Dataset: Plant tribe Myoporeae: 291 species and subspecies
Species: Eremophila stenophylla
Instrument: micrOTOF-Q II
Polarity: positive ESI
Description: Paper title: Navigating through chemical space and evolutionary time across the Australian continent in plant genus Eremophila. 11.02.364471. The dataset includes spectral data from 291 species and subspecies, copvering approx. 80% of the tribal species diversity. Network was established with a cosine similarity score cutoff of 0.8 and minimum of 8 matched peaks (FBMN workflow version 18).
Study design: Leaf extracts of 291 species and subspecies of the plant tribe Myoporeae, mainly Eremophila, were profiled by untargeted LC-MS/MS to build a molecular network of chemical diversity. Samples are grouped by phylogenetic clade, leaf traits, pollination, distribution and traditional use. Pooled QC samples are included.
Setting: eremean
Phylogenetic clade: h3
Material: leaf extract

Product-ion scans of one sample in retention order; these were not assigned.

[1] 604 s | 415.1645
[151.0750,100], [181.0859,28], [165.0545,18], [195.0650,14], [385.1619,9]
[152.0789,9], [219.1024,8], [179.0705,7], [166.0611,5], [182.0905,3]

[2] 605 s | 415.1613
[151.0752,100], [181.0855,33], [165.0550,23], [195.0657,13], [385.1638,9]
[152.0788,8], [219.1016,8], [179.0704,7], [166.0616,6], [249.1115,4]
[189.0911,3], [182.0899,3]

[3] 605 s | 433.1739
[195.0658,100], [181.0856,46], [165.0548,44], [247.0967,34], [151.0757,28]
[415.1750,24], [217.0875,17], [203.1067,16], [235.0951,13], [196.0684,13]
[219.1016,12], [354.1395,12], [166.0595,11], [248.0995,10], [189.0883,8]
[205.0849,8], [385.1629,8], [233.1193,7], [277.1066,7], [161.0944,7]
[167.0712,6], [366.1515,6], [397.1656,6], [202.0944,6], [365.1426,5]
[249.1115,5], [191.0699,4], [220.0747,4], [209.0855,4], [379.1420,4]
[416.1742,4], [218.0880,4], [369.1797,4], [338.1589,4], [188.0853,4]
[177.0912,4]

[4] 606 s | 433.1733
[195.0657,100], [165.0560,39], [181.0852,37], [151.0761,30], [247.0984,26]
[217.0882,21], [203.1060,14], [196.0681,14], [219.1007,13], [415.1770,12]
[166.0618,11], [189.0919,9], [385.1650,9], [354.1448,9], [235.0946,9]
[277.1052,7], [205.0839,7], [136.0487,7], [182.0881,6], [233.1161,6]
[369.1692,5], [209.0787,5], [248.0975,5], [366.1475,5], [188.0801,5]
[167.0679,5], [172.0835,5], [202.0964,4], [386.1740,4], [220.0747,4]
[416.1882,4], [232.0730,4], [191.1035,4], [177.0922,3], [191.0682,3]
[355.1512,3]

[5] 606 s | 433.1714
[195.0647,100], [181.0861,37], [165.0544,34], [247.0950,33], [151.0748,32]
[203.1061,19], [415.1759,17], [217.0857,16], [196.0678,13], [354.1470,12]
[235.0949,11], [219.1010,10], [385.1648,9], [166.0627,8], [233.1185,8]
[205.0842,8], [248.0998,7], [189.0911,5], [366.1557,5], [177.0948,5]
[218.0900,4], [365.1342,4], [191.1038,4], [416.1756,4], [182.0890,4]
[167.0662,4], [265.1087,4], [277.1070,4], [127.0364,4], [367.1439,4]
[204.0741,4], [220.1013,4], [397.1725,4], [152.0754,4], [209.0830,4]
[415.2487,3]

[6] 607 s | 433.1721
[195.0645,100], [181.0859,33], [151.0751,28], [247.0973,27], [165.0550,25]
[217.0869,14], [203.1046,13], [415.1723,11], [354.1453,10], [196.0684,10]
[235.0960,9], [219.0990,8], [166.0616,7], [189.0886,7], [385.1661,7]
[277.1071,7], [248.1014,7], [205.0867,6], [366.1438,6], [182.0874,5]
[191.1027,5], [233.1129,4], [265.1094,4], [188.0837,4], [209.0768,4]
[379.1511,4], [369.1695,4], [218.0905,4], [355.1548,4], [161.0949,3]
[177.0907,3], [152.0760,3], [202.0982,3], [397.1568,3]

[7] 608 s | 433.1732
[195.0654,100], [181.0853,40], [151.0758,29], [247.0963,28], [165.0544,24]
[415.1746,18], [217.0877,16], [196.0673,12], [354.1441,11], [219.1004,8]
[203.1054,8], [235.0988,7], [189.0936,7], [177.0915,7], [166.0613,7]
[248.0957,7], [366.1402,5], [182.0869,5], [167.0691,5], [385.1702,5]
[277.1107,5], [205.0824,5], [355.1566,5], [397.1654,4], [161.1001,4]
[209.0752,4], [416.1689,4], [188.0843,4], [218.0863,4], [338.1424,3]
[386.1674,3], [367.1436,3], [152.0760,3]

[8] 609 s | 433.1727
[195.0651,100], [181.0854,38], [247.0972,32], [151.0751,28], [165.0542,22]
[217.0859,17], [415.1779,14], [203.1052,14], [166.0598,11], [385.1604,10]
[196.0694,9], [354.1449,9], [235.0961,9], [219.0985,8], [189.0927,8]
[366.1461,7], [205.0865,6], [416.1782,5], [177.0905,5], [248.1000,5]
[191.1087,4], [355.1521,4], [277.1073,4], [202.0952,4], [172.0891,4]
[370.1453,4], [182.0896,4], [161.0915,3], [233.1198,3], [152.0767,3]
[167.0644,3], [209.0780,3], [136.0495,3], [220.0732,3], [397.1618,3]

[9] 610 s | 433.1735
[195.0655,100], [181.0861,39], [247.0959,31], [165.0546,26], [151.0751,21]
[203.1061,17], [217.0861,15], [415.1757,13], [196.0686,11], [354.1429,10]
[235.0957,10], [385.1689,9], [219.1011,7], [189.0924,7], [166.0594,7]
[205.0889,6], [182.0883,5], [188.0882,4], [277.1049,4], [367.1529,4]
[177.0906,4], [366.1451,4], [248.0995,4], [233.1132,4], [209.0800,4]
[152.0766,4], [191.1066,4], [416.1800,3], [220.0746,3], [161.0974,3]
[202.0983,3], [204.1065,3], [136.0564,3], [355.1444,3]

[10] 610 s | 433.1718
[195.0647,100], [181.0861,39], [247.0961,27], [151.0751,24], [165.0554,23]
[217.0860,14], [203.1074,13], [196.0690,12], [415.1722,11], [385.1605,9]
[189.0907,9], [219.1019,9], [177.0930,8], [366.1430,7], [235.0962,7]
[354.1455,6], [166.0636,6], [248.1001,5], [182.0876,5], [205.0867,5]
[367.1486,5], [188.0805,4], [277.1033,4], [172.0870,4], [167.0691,3]
[416.1803,3], [344.1244,3]

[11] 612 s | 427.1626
[219.1010,100], [359.1550,51], [188.0834,28], [209.0841,28], [328.1375,27]
[344.1216,24], [220.1036,18], [69.0325,15], [366.1493,14], [329.1376,12]
[360.1466,12], [365.1581,9], [159.0760,9], [210.0805,7], [221.1099,7]
[195.0652,7], [399.1690,6], [345.1338,6], [330.1511,6], [189.0882,6]
[368.1620,5]

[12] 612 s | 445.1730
[181.0857,100], [209.0800,45], [219.1019,16], [195.0663,16], [359.1536,14]
[182.0923,12], [328.1320,10], [427.1733,9], [409.1615,8], [399.1885,7]
[378.1537,7], [249.1102,6], [188.0851,6], [220.1051,6], [247.0961,6]
[210.0862,5], [344.1292,5], [221.0798,5], [259.0943,5], [196.0715,5]
[396.1515,4], [360.1581,4], [204.0745,4], [415.1732,4], [368.1619,4]
[428.1786,4], [221.1082,4], [428.2307,4], [366.1453,3]

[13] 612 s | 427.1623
[219.1024,100], [359.1510,66], [209.0803,47], [328.1265,40], [344.1261,31]
[188.0840,27], [360.1513,21], [204.0763,13], [220.1047,13], [329.1274,13]
[181.0895,12], [366.1526,11], [365.1288,10], [367.1502,8], [189.0890,7]
[195.0716,6], [285.1104,6], [220.1562,6], [396.1723,6], [313.1043,6]
[399.1783,6], [361.1379,5], [231.1073,5], [330.1422,5], [353.0991,5]
[345.1287,5], [381.1300,5], [128.0655,5], [159.0796,4], [427.1619,4]
[105.0548,4], [382.2120,4], [210.0812,4], [382.1209,4], [323.1290,4]
[412.1474,4]

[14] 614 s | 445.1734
[181.0859,100], [209.0808,50], [219.1020,26], [195.0665,20], [359.1462,14]
[182.0903,12], [399.1865,6], [344.1201,6], [210.0871,6], [409.1648,6]
[427.1713,5], [328.1281,5], [221.0811,5], [259.0936,3], [368.1596,3]
[366.1477,3], [188.0875,3], [360.1555,3], [166.0624,3], [205.0886,3]

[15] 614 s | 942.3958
[445.1842,100], [427.1797,59], [359.1466,50], [181.0902,31], [446.1920,25]
[219.0966,24], [428.1866,20], [360.1483,19], [209.0786,18], [277.1052,12]
[259.0969,11], [399.1862,10], [429.1721,8], [463.1917,7], [249.1098,7]
[464.2078,7], [344.1249,5]

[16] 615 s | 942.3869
[445.1853,100], [427.1733,85], [359.1492,82], [428.1777,40], [181.0868,27]
[219.1045,23], [446.1821,22], [249.1083,17], [277.1034,15], [360.1543,12]
[721.7589,8], [463.1877,8], [397.1564,7], [464.1947,7], [248.0914,6]
[182.0896,6], [209.0865,6], [233.1168,6], [262.1188,5]

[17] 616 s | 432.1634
[195.0654,100], [181.0860,40], [151.0744,24], [247.0974,20], [165.0539,16]
[223.0596,14], [217.0858,12], [189.0889,11], [196.0718,10], [219.1039,10]
[203.1031,9], [415.1703,9], [235.0961,8], [191.1051,7], [166.0623,6]
[185.0805,6], [167.0689,6], [366.1461,5], [205.0838,5], [248.0953,5]
[277.1069,5], [354.1387,5], [416.1810,5], [221.1004,4], [385.1657,4]
[182.0859,4], [183.0684,4], [139.0881,4], [382.1209,4], [344.1190,4]
[81.0346,4], [235.1441,3], [152.0835,3], [159.0824,3], [220.0712,3]

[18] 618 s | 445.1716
[181.0857,100], [209.0818,39], [219.1033,26], [195.0641,23], [359.1490,15]
[182.0878,13], [427.1711,8], [328.1273,8], [210.0815,6], [344.1263,6]
[368.1535,5], [221.0785,5], [205.0899,4], [188.0850,4], [365.1351,4]
[400.1758,4], [396.1505,4], [428.1802,4], [220.1022,4], [409.1618,4]
[247.0957,4], [399.1731,3], [196.0679,3]

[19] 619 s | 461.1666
[195.0635,100], [181.0858,40], [207.1051,19], [189.0926,15], [247.0972,15]
[219.0973,11], [196.0690,9], [81.0322,7], [267.1342,7], [231.0993,6]
[221.1136,6], [182.0838,6], [248.1022,5], [338.0098,5], [190.0979,5]
[167.0604,5], [176.0834,5], [208.1000,5], [249.1210,5], [352.1263,4]
[201.1280,4]

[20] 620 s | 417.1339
[151.0754,100], [181.0864,36], [179.0345,27], [165.0567,20], [195.0641,15]
[166.0578,12], [152.0792,12], [219.1016,11], [189.0922,8], [217.0878,7]
[385.1630,7], [415.1793,6], [231.0628,6], [196.0662,5], [204.0800,4]
[247.1015,4], [386.1608,4], [153.0840,4], [177.0911,4], [203.1085,4]
[167.0699,3], [249.1051,3], [369.1246,3], [363.1177,3]

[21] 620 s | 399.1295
[151.0764,100], [336.1365,27], [179.0309,24], [165.0563,17], [335.1295,11]
[369.1283,11], [189.0936,11], [352.1242,10], [233.0803,8], [152.0746,6]
[203.0679,6], [231.0721,6], [337.1262,5], [173.0563,5], [181.0926,5]
[320.2180,5], [166.0560,4], [322.1177,4], [321.1182,4], [294.1155,4]
[368.1609,4], [367.1418,4]

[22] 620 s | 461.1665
[195.0639,100], [207.0998,29], [181.0861,27], [189.0889,23], [247.0947,15]
[219.0977,14], [176.0785,10], [249.1097,9], [196.0768,7], [81.0383,6]
[236.1123,6], [179.0351,5], [219.1614,5], [192.1076,5], [166.0593,5]
[384.1645,4], [415.1647,4], [221.1154,4], [197.0789,4], [204.0746,4]
[235.1134,4], [277.1154,4], [99.0453,4], [267.1300,4], [182.1048,4]
[205.1022,3], [208.1083,3], [209.0772,3], [231.1000,3], [117.0789,3]

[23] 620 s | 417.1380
[151.0751,100], [179.0336,66], [165.0539,56], [181.0843,32], [152.0782,22]
[195.0661,17], [219.1000,13], [203.1069,13], [231.0698,12], [166.0567,10]
[217.0845,9], [182.0926,8], [189.0897,8], [415.1736,7], [385.1589,7]
[399.1437,6], [369.1258,6], [219.0666,6], [379.1506,5], [363.1179,5]
[153.0789,5], [180.0387,5], [232.0682,5], [172.0864,5], [191.1032,5]
[249.1183,5], [379.2303,5], [327.1124,4], [386.1628,4], [190.0900,4]
[351.1169,4], [387.1658,4], [349.0995,4], [354.1497,4], [176.0868,4]
[247.0966,4]

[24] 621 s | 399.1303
[151.0753,100], [165.0557,17], [336.1362,14], [335.1313,14], [179.0360,13]
[189.0948,9], [152.0822,9], [337.1335,8], [369.1397,7], [203.0724,6]
[367.1483,5], [233.0833,5], [322.1141,4], [370.1340,4], [352.1586,4]
[173.0571,3], [201.0679,3], [166.0591,3], [306.1247,3]

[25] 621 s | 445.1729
[181.0856,100], [195.0655,48], [219.1009,15], [182.0891,12], [247.0952,10]
[166.0634,7], [209.0809,7], [415.1693,6], [196.0683,5], [188.0856,4]
[249.1115,3]

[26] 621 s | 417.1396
[179.0345,100], [151.0750,63], [165.0551,55], [231.0646,27], [181.0873,26]
[217.0868,18], [219.0654,13], [195.0666,13], [203.1069,12], [152.0788,12]
[369.1371,11], [166.0612,11], [189.0864,10], [180.0374,10], [381.1317,10]
[188.0861,9], [182.0901,7], [399.1490,7], [181.0503,7], [219.1017,6]
[247.0891,6], [232.0688,6], [203.0738,6], [261.0742,5], [249.1128,5]
[193.0490,5], [249.0792,5], [190.0935,5], [386.1769,5], [161.0925,5]
[370.1534,5], [338.1204,5], [205.0932,4], [385.1610,4], [355.1434,4]
[351.1257,4]

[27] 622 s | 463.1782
[195.0650,100], [181.0859,56], [207.1019,52], [247.0959,29], [445.1889,18]
[219.1014,16], [196.0670,15], [277.1042,14], [204.0757,12], [208.1090,11]
[205.0802,10], [233.1174,9], [202.0986,9], [182.0859,9], [235.0900,8]
[267.1318,8], [249.1099,8], [99.0447,8], [189.0964,8], [191.1055,7]
[231.1045,7], [176.0815,7], [385.1508,7], [265.1040,6], [175.0667,6]
[177.1197,6], [248.1001,6], [218.0872,5], [221.1091,5], [384.1554,5]
[127.0392,5], [197.0722,5], [166.0655,5], [361.3055,4], [415.1747,4]
[387.1638,4]

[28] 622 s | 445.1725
[181.0859,100], [195.0655,41], [219.1017,16], [247.0977,11], [182.0894,9]
[415.1758,9], [166.0621,6], [249.1135,5], [188.0835,4], [196.0682,4]

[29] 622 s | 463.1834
[195.0659,100], [181.0859,49], [207.1011,26], [247.0968,25], [233.1157,13]
[196.0649,12], [384.1563,12], [235.0927,10], [445.1927,10], [248.0970,9]
[192.0785,9], [219.1049,8], [176.0841,8], [202.0995,7], [277.1035,7]
[259.0923,7], [189.0917,6], [446.1906,6], [427.1810,6], [396.1530,5]
[166.0703,5], [249.1105,5], [267.1160,5], [415.1693,5], [208.1086,5]
[385.1506,5], [205.0825,5], [277.1570,4], [231.1047,4], [177.0935,4]
[127.0355,4], [381.1224,4], [278.1653,4], [447.1940,4], [203.1037,4]
[197.0841,4]

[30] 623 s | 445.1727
[181.0862,100], [195.0652,32], [219.1011,16], [247.0962,10], [182.0892,9]
[415.1764,9], [188.0832,5], [249.1122,4], [166.0634,3]

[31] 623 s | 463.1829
[195.0658,100], [181.0857,54], [247.0966,40], [207.1034,26], [445.1809,23]
[233.1135,19], [219.0965,18], [196.0677,16], [127.0366,13], [415.1861,12]
[235.0992,11], [202.1006,10], [277.1044,9], [176.0816,8], [384.1620,7]
[249.1061,7], [189.0896,6], [236.0961,6], [166.0624,6], [234.1139,6]
[182.0922,6], [191.1092,6], [446.1853,6], [208.1055,6], [179.0365,5]
[248.0978,5], [385.1580,5], [81.0325,5], [221.1131,5], [352.1311,5]
[188.0812,5], [416.1664,5], [267.1446,4], [151.0813,4], [175.0738,4]
[205.0844,4]

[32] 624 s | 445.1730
[181.0857,100], [195.0650,30], [219.1016,19], [247.0967,13], [182.0887,9]
[415.1731,9], [249.1115,6], [188.0823,5], [196.0690,4]

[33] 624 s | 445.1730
[181.0856,100], [195.0657,31], [219.1011,19], [247.0962,14], [415.1737,11]
[182.0887,10], [249.1112,5], [188.0832,4], [196.0687,3]

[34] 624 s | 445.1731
[181.0859,100], [195.0652,28], [219.1019,19], [247.0966,14], [415.1745,11]
[182.0897,10], [249.1122,6], [188.0835,5]

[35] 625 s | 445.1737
[181.0857,100], [195.0653,28], [219.1011,22], [247.0956,15], [182.0900,11]
[415.1739,11], [188.0842,5], [249.1120,5], [220.1039,3], [416.1783,3]

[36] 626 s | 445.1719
[181.0860,100], [195.0655,28], [219.1019,21], [247.0956,14], [415.1757,12]
[182.0908,9], [249.1126,5], [188.0828,5]

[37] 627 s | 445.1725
[181.0862,100], [195.0656,25], [219.1022,19], [247.0967,14], [182.0894,10]
[415.1738,10], [188.0846,5], [249.1129,5]

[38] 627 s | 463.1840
[195.0657,100], [181.0860,48], [247.0960,36], [445.1824,18], [196.0678,13]
[415.1756,12], [233.1147,12], [219.1024,10], [202.1002,10], [235.0975,10]
[277.1047,10], [384.1627,9], [248.0969,8], [446.1863,8], [249.1134,6]
[191.1076,5], [127.0398,5], [166.0664,5], [396.1540,5], [182.0923,5]
[209.0784,4], [427.1742,3]

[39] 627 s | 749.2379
[149.0954,100], [341.1332,15], [150.1017,10], [311.1458,10], [175.0740,9]
[167.1100,8], [137.0627,6], [669.3401,6], [121.1043,5], [271.1307,5]
[219.0878,5], [342.1418,4], [638.6000,4], [275.1186,4], [327.1347,4]
[189.0870,4]

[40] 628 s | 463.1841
[195.0648,100], [181.0861,59], [247.0969,46], [445.1886,20], [233.1173,16]
[277.1056,13], [415.1750,13], [196.0678,13], [235.0973,12], [202.0971,11]
[219.1017,11], [384.1564,11], [166.0622,8], [248.1012,6], [446.1943,6]
[182.0908,5], [191.1078,5], [396.1627,5], [249.1123,5], [127.0397,4]
[209.0811,4], [167.0707,4], [416.1802,4], [265.1073,4], [397.1654,4]
